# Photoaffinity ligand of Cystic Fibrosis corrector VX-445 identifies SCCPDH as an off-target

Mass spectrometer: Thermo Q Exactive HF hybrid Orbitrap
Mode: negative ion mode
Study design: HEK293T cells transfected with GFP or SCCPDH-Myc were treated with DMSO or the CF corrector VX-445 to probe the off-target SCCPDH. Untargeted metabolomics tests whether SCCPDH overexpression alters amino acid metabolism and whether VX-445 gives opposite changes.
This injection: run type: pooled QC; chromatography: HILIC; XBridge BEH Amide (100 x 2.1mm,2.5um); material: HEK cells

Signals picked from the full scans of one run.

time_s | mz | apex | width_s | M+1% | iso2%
78 | 180.989 | 4.3e4 | 20 | - | -
78 | 194.988 | 4.3e4 | 26 | - | -
78 | 386.990 | 3.8e4 | 19 | - | -
78 | 373.151 | 3.6e4 | 7 | - | -
78 | 439.003 | 3.6e4 | 34 | - | -
78 | 449.024 | 3.5e4 | 53 | - | -
78 | 437.203 | 3.3e4 | 10 | - | -
78 | 257.176 | 3.1e4 | 7 | - | -
78 | 153.091 | 2.9e4 | 7 | - | -
78 | 285.171 | 2.9e4 | 4 | - | -
78 | 393.018 | 2.8e4 | 28 | - | -
78 | 375.202 | 2.7e4 | 11 | - | -
78 | 304.987 | 2.7e4 | 33 | - | -
78 | 387.203 | 2.7e4 | 8 | - | -
78 | 375.008 | 2.7e4 | 16 | - | -
78 | 357.192 | 2.6e4 | 7 | - | -
79 | 171.102 | 1.9e5 | 6 | - | -
79 | 121.029 | 1.6e5 | 4 | - | -
79 | 187.006 | 1.3e5 | 5 | - | -
79 | 215.092 | 1.3e5 | 4 | - | -
79 | 99.045 | 1.2e5 | 10 | - | -
79 | 241.039 | 1.2e5 | 5 | - | -
79 | 169.833 | 9.6e4 | 10 | - | -
79 | 229.144 | 8.0e4 | 7 | - | -
79 | 347.135 | 7.9e4 | 5 | - | -
79 | 335.135 | 7.6e4 | 4 | - | -
79 | 227.129 | 6.8e4 | 6 | - | -
79 | 358.995 | 6.7e4 | 19 | - | -
79 | 283.111 | 6.5e4 | 4 | - | -
79 | 113.060 | 6.2e4 | 11 | - | -
79 | 270.208 | 6.0e4 | 5 | - | -
79 | 97.066 | 5.8e4 | 10 | - | -
79 | 287.044 | 5.2e4 | 4 | - | -
79 | 144.045 | 4.6e4 | 3 | - | -
79 | 349.150 | 4.6e4 | 8 | - | -
79 | 188.986 | 4.3e4 | 4 | - | -
79 | 135.044 | 4.1e4 | 3 | - | -
79 | 170.833 | 4.1e4 | 10 | - | -
79 | 321.119 | 3.7e4 | 4 | - | -
79 | 323.170 | 3.6e4 | 8 | - | -
79 | 348.993 | 3.4e4 | 20 | - | -
79 | 317.037 | 3.2e4 | 2 | - | -
79 | 139.076 | 3.1e4 | 7 | - | -
79 | 551.034 | 2.6e4 | 15 | - | -
80 | 215.128 | 1.0e5 | 4 | - | -
80 | 300.026 | 9.5e4 | 4 | - | -
80 | 301.023 | 6.3e4 | 4 | - | -
80 | 187.133 | 6.2e4 | 6 | - | -
80 | 333.119 | 5.4e4 | 6 | - | -
80 | 209.004 | 5.2e4 | 20 | - | -
80 | 315.145 | 4.9e4 | 8 | - | -
80 | 171.831 | 4.9e4 | 11 | - | -
80 | 383.015 | 4.8e4 | 60 | - | -
80 | 421.172 | 3.8e4 | 6 | - | -
80 | 295.137 | 3.6e4 | 3 | - | -
80 | 201.149 | 3.5e4 | 4 | - | -
80 | 363.043 | 3.5e4 | 4 | - | -
80 | 287.150 | 3.1e4 | 7 | - | -
80 | 208.984 | 3.1e4 | 11 | - | -
80 | 449.239 | 2.8e4 | 8 | - | -
80 | 206.988 | 2.7e4 | 17 | - | -
80 | 301.006 | 2.7e4 | 6 | - | -
80 | 420.993 | 2.6e4 | 4 | - | -
80 | 212.998 | 2.6e4 | 15 | - | -
80 | 155.071 | 7.4e4 | 10 | - | -
80 | 257.103 | 5.1e4 | 13 | - | -
80 | 431.032 | 5.0e4 | 10 | - | -
80 | 213.113 | 5.0e4 | 6 | - | -
80 | 155.107 | 4.2e4 | 5 | - | -
80 | 375.025 | 4.0e4 | 11 | - | -
80 | 157.086 | 3.9e4 | 13 | - | -
80 | 363.008 | 2.9e4 | 51 | - | -
80 | 303.109 | 2.5e4 | 10 | - | -
81 | 199.097 | 1.2e5 | 6 | - | -
81 | 213.015 | 8.7e4 | 4 | - | -
81 | 172.991 | 8.6e4 | 4 | - | -
81 | 152.996 | 4.4e4 | 30 | - | -
81 | 363.166 | 4.2e4 | 11 | - | -
81 | 421.209 | 4.2e4 | 7 | - | -
81 | 443.015 | 3.8e4 | 23 | - | -
81 | 379.161 | 3.7e4 | 9 | - | -
81 | 337.011 | 3.4e4 | 15 | - | -
81 | 539.271 | 2.9e4 | 7 | - | -
81 | 254.990 | 2.9e4 | 12 | - | -
81 | 307.158 | 2.9e4 | 2 | - | -
81 | 214.993 | 2.8e4 | 26 | - | -
81 | 313.130 | 2.6e4 | 6 | - | -
81 | 255.026 | 2.5e4 | 23 | - | -
82 | 201.113 | 1.7e5 | 4 | - | -
82 | 345.156 | 1.6e5 | 5 | 22 | -
82 | 241.108 | 1.3e5 | 6 | - | -
82 | 333.156 | 1.1e5 | 6 | - | -
82 | 391.198 | 9.3e4 | 7 | - | -
82 | 407.193 | 9.0e4 | 10 | - | -
82 | 305.124 | 5.2e4 | 5 | - | -
82 | 481.229 | 5.1e4 | 8 | - | -
82 | 257.139 | 5.1e4 | 8 | - | -
82 | 319.140 | 4.5e4 | 8 | - | -
82 | 162.982 | 4.3e4 | 16 | - | -
82 | 505.012 | 4.1e4 | 17 | - | -
82 | 567.266 | 3.3e4 | 9 | - | -
82 | 507.009 | 2.8e4 | 14 | - | -
82 | 365.182 | 2.8e4 | 4 | - | -
82 | 220.984 | 2.6e4 | 8 | - | -
82 | 317.124 | 1.2e5 | 5 | 17 | -
82 | 289.130 | 1.2e5 | 5 | - | -
82 | 317.161 | 9.9e4 | 7 | - | -
82 | 273.135 | 9.9e4 | 10 | - | -
82 | 227.092 | 7.8e4 | 6 | - | -
82 | 465.234 | 5.5e4 | 8 | - | -
82 | 271.119 | 4.8e4 | 11 | - | -
82 | 347.171 | 4.4e4 | 10 | - | -
82 | 127.039 | 4.3e4 | 10 | - | -
82 | 393.177 | 3.5e4 | 6 | - | -
82 | 162.998 | 3.5e4 | 19 | - | -
82 | 223.020 | 3.0e4 | 20 | - | -
82 | 469.012 | 3.0e4 | 16 | - | -
82 | 137.060 | 2.9e4 | 6 | - | -
82 | 225.113 | 2.6e4 | 7 | - | -
83 | 185.081 | 9.5e4 | 11 | - | -
83 | 87.009 | 6.9e4 | 12 | - | -
83 | 108.045 | 3.9e4 | 3 | - | -
83 | 335.014 | 3.7e4 | 24 | - | -
83 | 301.012 | 3.4e4 | 17 | - | -
83 | 255.124 | 3.3e4 | 10 | - | -
83 | 301.129 | 3.1e4 | 12 | - | -
83 | 135.970 | 7.1e4 | 5 | - | -
83 | 331.140 | 4.8e4 | 12 | - | -
83 | 473.005 | 3.7e4 | 19 | - | -
83 | 125.096 | 3.1e4 | 5 | - | -
84 | 236.096 | 1.2e5 | 4 | - | -
85 | 159.102 | 5.3e4 | 7 | - | -
85 | 269.140 | 2.9e4 | 10 | - | -
86 | 178.880 | 2.1e5 | 3 | - | -
86 | 170.987 | 7.3e4 | 20 | - | -
86 | 287.114 | 3.9e4 | 7 | - | -
86 | 217.108 | 2.8e4 | 9 | - | -
86 | 740.549 | 2.0e5 | 4 | 44 | 10
86 | 259.119 | 9.9e4 | 11 | - | -
86 | 180.878 | 9.6e4 | 3 | - | -
86 | 200.129 | 5.2e4 | 4 | - | -
86 | 127.076 | 4.3e4 | 9 | - | -
86 | 482.175 | 3.6e4 | 4 | - | -
86 | 249.153 | 3.2e4 | 3 | - | -
86 | 169.086 | 3.1e4 | 13 | - | -
86 | 430.996 | 3.0e4 | 20 | - | -
87 | 155.874 | 1.8e5 | 5 | - | -
87 | 157.871 | 9.5e4 | 5 | - | -
87 | 289.023 | 5.3e4 | 4 | - | -
87 | 297.171 | 4.7e4 | 4 | - | -
87 | 301.005 | 4.6e4 | 2 | - | -
87 | 229.108 | 4.4e4 | 9 | - | -
87 | 747.520 | 3.4e4 | 5 | - | -
87 | 203.092 | 2.8e4 | 5 | - | -
87 | 171.066 | 7.5e4 | 9 | - | -
87 | 261.134 | 6.4e4 | 4 | - | -
87 | 226.007 | 5.8e4 | 3 | - | -
87 | 227.004 | 3.9e4 | 2 | - | -
87 | 435.008 | 3.8e4 | 21 | - | -
87 | 213.025 | 3.8e4 | 3 | - | -
87 | 748.523 | 3.4e4 | 6 | - | -
87 | 465.000 | 2.9e4 | 22 | - | -
87 | 243.018 | 2.8e4 | 2 | - | -
87 | 527.035 | 2.7e4 | 13 | - | -
88 | 357.011 | 1.8e5 | 2 | - | -
88 | 776.547 | 1.5e5 | 5 | 44 | -
88 | 433.010 | 1.1e5 | 4 | - | -
88 | 528.273 | 1.0e5 | 4 | 28 | -
88 | 509.007 | 8.4e4 | 4 | - | -
88 | 797.606 | 8.0e4 | 6 | 47 | -
88 | 552.274 | 7.7e4 | 3 | 35 | -
88 | 93.034 | 7.6e4 | 12 | - | -
88 | 802.563 | 7.2e4 | 4 | 53 | -
88 | 255.088 | 6.8e4 | 6 | - | -
88 | 371.059 | 6.7e4 | 4 | - | -
88 | 481.013 | 5.8e4 | 6 | - | -
88 | 694.431 | 5.6e4 | 4 | - | -
88 | 513.019 | 4.9e4 | 16 | - | -
88 | 285.126 | 4.3e4 | 4 | - | -
88 | 409.273 | 4.2e4 | 4 | - | -
88 | 301.121 | 4.1e4 | 3 | - | -
88 | 447.009 | 3.6e4 | 22 | - | -
88 | 477.037 | 3.6e4 | 6 | - | -
88 | 287.084 | 3.5e4 | 4 | - | -
88 | 545.026 | 3.1e4 | 8 | - | -
88 | 526.257 | 3.0e4 | 4 | - | -
88 | 531.009 | 2.9e4 | 17 | - | -
88 | 213.077 | 2.9e4 | 9 | - | -
88 | 504.273 | 2.9e4 | 3 | - | -
88 | 373.112 | 2.9e4 | 3 | - | -
88 | 511.003 | 2.9e4 | 6 | - | -
88 | 401.107 | 2.8e4 | 2 | - | -
88 | 526.315 | 2.8e4 | 3 | - | -
88 | 147.121 | 2.7e4 | 2 | - | -
88 | 425.007 | 2.5e4 | 21 | - | -
89 | 137.024 | 2.0e5 | 11 | 12 | -
89 | 540.331 | 1.8e5 | 4 | 32 | -
89 | 207.012 | 1.7e5 | 4 | - | -
89 | 566.347 | 1.4e5 | 4 | 31 | -
89 | 186.113 | 1.2e5 | 4 | - | -
89 | 391.289 | 1.1e5 | 3 | 20 | -
89 | 572.384 | 9.9e4 | 5 | - | -
89 | 594.342 | 9.1e4 | 4 | - | -
89 | 478.294 | 8.3e4 | 3 | - | -
89 | 509.288 | 8.2e4 | 4 | - | -
89 | 483.152 | 8.1e4 | 3 | - | -
89 | 478.258 | 7.9e4 | 4 | - | -
89 | 449.006 | 7.8e4 | 5 | - | -
89 | 199.170 | 7.7e4 | 4 | - | -
89 | 538.315 | 6.7e4 | 3 | - | -
89 | 511.183 | 6.0e4 | 3 | - | -
89 | 463.022 | 6.0e4 | 7 | - | -
89 | 226.978 | 5.9e4 | 3 | - | -
89 | 568.363 | 5.2e4 | 4 | - | -
89 | 377.006 | 5.2e4 | 8 | - | -
89 | 554.290 | 5.0e4 | 4 | - | -
89 | 409.236 | 4.6e4 | 4 | - | -
89 | 444.996 | 4.4e4 | 5 | - | -
89 | 566.311 | 4.2e4 | 3 | - | -
89 | 495.028 | 4.1e4 | 18 | - | -
89 | 526.351 | 4.1e4 | 4 | - | -
89 | 302.985 | 4.1e4 | 7 | - | -
89 | 466.997 | 4.0e4 | 5 | - | -
89 | 379.002 | 3.8e4 | 21 | - | -
89 | 750.529 | 3.8e4 | 5 | - | -
89 | 491.017 | 3.7e4 | 7 | - | -
89 | 530.289 | 3.6e4 | 3 | - | -
89 | 477.002 | 3.4e4 | 5 | - | -
89 | 452.278 | 3.4e4 | 4 | - | -
89 | 714.509 | 3.4e4 | 4 | - | -
89 | 747.567 | 3.3e4 | 5 | - | -
89 | 395.257 | 3.3e4 | 3 | - | -
89 | 412.989 | 3.1e4 | 5 | - | -
89 | 473.026 | 3.1e4 | 7 | - | -
89 | 720.447 | 2.9e4 | 2 | - | -
89 | 499.003 | 2.9e4 | 9 | - | -
89 | 523.023 | 2.8e4 | 7 | - | -
89 | 231.087 | 2.8e4 | 8 | - | -
89 | 223.798 | 2.7e4 | 2 | - | -
89 | 480.310 | 2.6e4 | 4 | - | -
89 | 457.013 | 2.6e4 | 24 | - | -
89 | 159.066 | 2.3e5 | 6 | 8 | -
89 | 224.803 | 1.4e5 | 4 | - | -
89 | 399.010 | 1.2e5 | 4 | - | -
89 | 417.000 | 8.9e4 | 5 | - | -
89 | 115.076 | 8.9e4 | 4 | - | -
89 | 226.801 | 8.7e4 | 4 | - | -
89 | 431.016 | 8.6e4 | 5 | - | -
89 | 241.072 | 7.8e4 | 4 | - | -
89 | 434.990 | 6.3e4 | 5 | - | -
89 | 445.031 | 5.9e4 | 5 | - | -
89 | 171.012 | 5.6e4 | 4 | - | -
89 | 185.027 | 5.2e4 | 4 | - | -
89 | 409.013 | 4.8e4 | 6 | - | -
89 | 459.010 | 4.4e4 | 19 | - | -
89 | 249.077 | 3.7e4 | 3 | - | -
89 | 267.010 | 3.4e4 | 16 | - | -
89 | 273.098 | 3.4e4 | 7 | - | -
89 | 427.040 | 2.9e4 | 6 | - | -
89 | 400.988 | 2.7e4 | 11 | - | -
90 | 599.321 | 1.8e5 | 4 | 33 | -
90 | 126.904 | 9.7e4 | 8 | - | -
90 | 367.003 | 9.2e4 | 6 | - | -
90 | 524.300 | 8.6e4 | 4 | 23 | -
90 | 307.112 | 8.2e4 | 4 | - | -
90 | 381.019 | 8.2e4 | 6 | - | -
90 | 384.994 | 5.9e4 | 6 | - | -
90 | 413.025 | 5.7e4 | 7 | - | -
90 | 597.306 | 5.0e4 | 4 | - | -
90 | 427.004 | 4.8e4 | 5 | - | -
90 | 394.997 | 4.6e4 | 4 | - | -
90 | 397.012 | 4.2e4 | 20 | - | -
90 | 199.007 | 4.1e4 | 4 | - | -
90 | 382.997 | 4.0e4 | 20 | - | -
90 | 441.019 | 3.7e4 | 8 | - | -
90 | 362.992 | 3.6e4 | 6 | - | -
90 | 350.991 | 3.1e4 | 22 | - | -
90 | 522.284 | 2.6e4 | 4 | - | -
91 | 132.867 | 2.3e5 | 5 | - | -
91 | 334.997 | 6.6e4 | 7 | - | -
91 | 115.039 | 6.2e4 | 7 | - | -
91 | 395.034 | 3.4e4 | 7 | - | -
91 | 363.028 | 3.4e4 | 9 | - | -
91 | 345.000 | 3.2e4 | 23 | - | -
91 | 396.993 | 2.9e4 | 12 | - | -
91 | 121.029 | 4.7e4 | 14 | - | -
91 | 145.086 | 3.5e4 | 12 | - | -
91 | 127.001 | 3.2e4 | 12 | - | -
91 | 174.956 | 2.6e4 | 6 | - | -
92 | 165.019 | 1.2e5 | 12 | - | -
92 | 201.076 | 8.6e4 | 18 | - | -
92 | 173.926 | 2.6e4 | 13 | - | -
93 | 106.041 | 6.9e4 | 2 | - | -
94 | 160.841 | 9.8e4 | 6 | - | -
94 | 162.838 | 9.4e4 | 6 | - | -
94 | 240.911 | 3.4e4 | 9 | - | -
95 | 145.050 | 2.2e5 | 7 | 8 | -
95 | 164.835 | 3.0e4 | 5 | - | -
95 | 101.060 | 2.7e4 | 6 | - | -
96 | 143.071 | 9.1e4 | 8 | - | -
97 | 157.050 | 4.3e4 | 6 | - | -
99 | 106.041 | 8.8e4 | 2 | - | -
99 | 241.989 | 2.6e4 | 4 | - | -
99 | 131.071 | 2.3e5 | 7 | 8 | -
99 | 117.055 | 2.2e5 | 5 | 6 | -
99 | 162.998 | 4.0e4 | 23 | - | -
100 | 101.024 | 1.9e5 | 4 | - | -
100 | 262.994 | 3.0e4 | 38 | - | -
100 | 303.007 | 3.6e4 | 24 | - | -
101 | 241.010 | 6.9e4 | 24 | - | -
101 | 742.541 | 6.8e4 | 8 | 45 | -
102 | 245.103 | 1.6e5 | 5 | - | -
102 | 716.525 | 7.8e4 | 7 | - | -
102 | 830.594 | 7.6e4 | 11 | 51 | -
102 | 305.023 | 4.6e4 | 23 | - | -
102 | 165.055 | 3.8e4 | 6 | - | -
102 | 804.578 | 1.9e5 | 13 | 47 | 16
102 | 777.550 | 3.7e4 | 11 | - | -
102 | 750.530 | 2.7e4 | 8 | - | -
102 | 551.035 | 2.6e4 | 29 | - | -
103 | 308.998 | 7.5e4 | 62 | - | -
103 | 164.035 | 7.4e4 | 5 | - | -
103 | 286.996 | 4.0e4 | 61 | - | -
103 | 172.097 | 3.9e4 | 6 | - | -
103 | 700.530 | 3.7e4 | 9 | 52 | -
103 | 519.028 | 3.3e4 | 28 | - | -
103 | 245.003 | 2.9e4 | 19 | - | -
103 | 134.046 | 8.0e4 | 23 | - | -
103 | 355.020 | 6.5e4 | 53 | - | -
103 | 273.017 | 6.2e4 | 23 | - | -
103 | 419.032 | 3.9e4 | 52 | - | -
103 | 71.014 | 3.9e4 | 5 | - | -
103 | 320.998 | 3.9e4 | 83 | - | -
103 | 326.989 | 3.3e4 | 64 | - | -
103 | 361.011 | 3.2e4 | 77 | - | -
103 | 717.528 | 3.2e4 | 9 | - | -
103 | 202.993 | 3.0e4 | 23 | - | -
103 | 73.029 | 1.0e5 | 4 | - | -
103 | 437.023 | 4.7e4 | 55 | - | -
103 | 95.025 | 3.1e4 | 12 | - | -
103 | 109.040 | 2.8e4 | 22 | - | -
104 | 186.998 | 3.9e4 | 43 | - | -
104 | 219.087 | 3.4e4 | 6 | - | -
104 | 185.962 | 2.9e4 | 3 | - | -
104 | 744.556 | 4.4e4 | 7 | - | -
104 | 790.599 | 4.1e4 | 9 | - | -
104 | 778.560 | 3.0e4 | 7 | - | -
104 | 569.025 | 2.6e4 | 35 | - | -
104 | 221.004 | 2.6e4 | 20 | - | -
104 | 144.923 | 2.9e4 | 22 | - | -
105 | 187.061 | 1.5e5 | 7 | 9 | -
105 | 231.081 | 5.5e4 | 5 | - | -
105 | 215.092 | 5.0e4 | 6 | - | -
105 | 243.078 | 4.2e4 | 9 | - | -
105 | 154.992 | 3.5e4 | 50 | - | -
105 | 251.131 | 2.9e4 | 3 | - | -
105 | 391.289 | 2.8e4 | 3 | - | -
106 | 83.025 | 2.0e5 | 5 | - | -
106 | 187.941 | 8.9e4 | 10 | - | -
106 | 129.019 | 8.3e4 | 8 | - | -
106 | 391.002 | 5.6e4 | 41 | - | -
106 | 199.007 | 5.4e4 | 5 | - | -
106 | 387.026 | 5.0e4 | 53 | - | -
106 | 192.989 | 4.2e4 | 33 | - | -
106 | 447.028 | 4.0e4 | 20 | - | -
106 | 321.018 | 4.0e4 | 25 | - | -
106 | 231.087 | 3.9e4 | 5 | - | -
106 | 125.060 | 3.7e4 | 5 | - | -
106 | 203.092 | 3.6e4 | 5 | - | -
106 | 323.107 | 3.4e4 | 4 | - | -
106 | 479.015 | 3.3e4 | 14 | - | -
106 | 142.992 | 3.3e4 | 28 | - | -
106 | 243.087 | 3.2e4 | 7 | - | -
106 | 453.018 | 3.1e4 | 35 | - | -
106 | 240.990 | 3.0e4 | 42 | - | -
106 | 329.005 | 2.9e4 | 46 | - | -
106 | 503.016 | 2.9e4 | 31 | - | -
106 | 485.006 | 2.6e4 | 32 | - | -
106 | 174.998 | 2.6e4 | 26 | - | -
106 | 279.007 | 2.6e4 | 41 | - | -
106 | 281.005 | 2.6e4 | 24 | - | -
106 | 171.011 | 1.0e5 | 4 | - | -
106 | 146.057 | 8.0e4 | 7 | - | -
106 | 349.012 | 6.2e4 | 14 | - | -
106 | 87.045 | 5.2e4 | 5 | - | -
106 | 319.002 | 5.0e4 | 65 | - | -
106 | 401.005 | 4.9e4 | 63 | - | -
106 | 389.006 | 4.9e4 | 55 | - | -
106 | 246.045 | 4.8e4 | 4 | - | -
106 | 146.987 | 4.7e4 | 28 | - | -
106 | 229.072 | 4.5e4 | 7 | - | -
106 | 273.098 | 4.2e4 | 4 | - | -
106 | 832.606 | 4.2e4 | 12 | - | -
106 | 331.022 | 4.1e4 | 9 | - | -
106 | 782.639 | 3.8e4 | 5 | - | -
106 | 271.001 | 3.8e4 | 25 | - | -
106 | 99.045 | 3.8e4 | 6 | - | -
106 | 485.025 | 3.2e4 | 28 | - | -
106 | 403.021 | 3.2e4 | 60 | - | -
106 | 406.997 | 3.1e4 | 25 | - | -
